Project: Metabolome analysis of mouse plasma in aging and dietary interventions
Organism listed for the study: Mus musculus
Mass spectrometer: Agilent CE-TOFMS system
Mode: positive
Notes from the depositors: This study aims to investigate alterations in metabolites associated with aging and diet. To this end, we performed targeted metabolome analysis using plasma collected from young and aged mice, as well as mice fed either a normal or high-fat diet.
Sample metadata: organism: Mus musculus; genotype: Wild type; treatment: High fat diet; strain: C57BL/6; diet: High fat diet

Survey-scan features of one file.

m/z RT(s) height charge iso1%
457.353 884 3.0e3 - -
68.019 885 4.3e3 - -
66.578 886 4.7e3 - -
182.033 886 2.9e3 - -
369.302 886 4.6e3 - -
66.789 886 3.8e3 - -
66.974 886 3.3e3 - -
64.961 886 2.5e3 - -
66.230 888 7.9e3 - -
66.455 888 5.4e3 - -
107.073 888 3.7e3 - -
83.149 890 3.0e3 - -
66.371 891 6.1e3 - -
68.998 892 5.7e3 - -
67.190 892 3.1e3 - -
243.182 892 2.9e3 - -
93.049 892 2.7e3 - -
66.879 893 3.5e3 - -
93.052 893 2.5e3 - -
66.512 894 5.0e3 - -
135.002 895 4.9e3 - -
84.962 895 2.6e3 - -
116.986 896 4.7e3 - -
66.804 898 3.7e3 - -
107.073 898 3.6e3 - -
297.239 898 2.7e3 - -
66.662 900 4.1e3 - -
66.024 902 8.5e3 - -
184.175 902 2.7e3 - -
369.302 902 4.5e3 - -
457.346 902 2.7e3 - -
97.171 903 7.6e3 - -
87.042 903 3.9e3 - -
87.079 903 2.6e3 - -
425.220 904 6.6e3 - -
68.020 904 4.1e3 - -
162.991 906 4.7e3 - -
107.069 906 3.9e3 - -
369.295 906 3.8e3 - -
67.351 908 2.6e3 - -
67.021 908 3.1e3 - -
65.911 910 9.6e3 - -
67.313 912 2.6e3 - -
66.531 912 5.1e3 - -
66.024 913 8.9e3 - -
66.889 914 3.7e3 - -
68.072 914 2.7e3 - -
66.559 914 4.8e3 - -
84.962 916 2.6e3 - -
116.997 916 5.1e3 - -
425.213 917 6.6e3 - -
151.095 919 3.6e3 - -
297.239 919 2.5e3 - -
107.073 920 4.2e3 - -
67.181 922 3.2e3 - -
117.010 922 2.6e3 - -
65.949 922 9.4e3 - -
66.024 923 8.7e3 - -
66.531 924 4.9e3 - -
183.211 924 2.7e3 - -
66.230 926 8.0e3 - -
67.162 926 3.4e3 - -
69.000 926 5.1e3 - -
116.986 926 4.4e3 - -
68.021 926 4.2e3 - -
67.295 927 2.7e3 - -
66.029 928 8.5e3 - -
66.926 928 3.3e3 - -
297.245 928 2.6e3 - -
116.996 928 5.5e3 - -
134.997 929 6.1e3 - -
425.220 930 6.7e3 - -
165.059 930 3.4e3 - -
84.961 930 3.2e3 - -
93.049 930 2.6e3 - -
107.073 931 4.0e3 - -
87.080 931 2.8e3 - -
67.313 932 2.6e3 - -
421.355 932 3.1e3 - -
425.213 934 6.7e3 - -
117.010 934 3.0e3 - -
66.964 936 3.1e3 - -
107.073 937 3.7e3 - -
65.916 938 1.0e4 - -
69.055 938 9.4e3 - -
216.197 938 4.1e3 - -
66.033 938 8.5e3 - -
66.470 938 5.2e3 - -
116.997 938 5.1e3 - -
135.002 938 5.0e3 - -
182.033 938 2.8e3 - -
93.051 940 2.6e3 - -
66.418 940 5.8e3 - -
66.559 940 4.7e3 - -
65.855 943 1.1e4 - -
151.090 943 4.5e3 - -
66.634 944 4.6e3 - -
67.162 944 3.4e3 - -
104.071 945 8.4e3 - -
66.230 945 8.4e3 - -
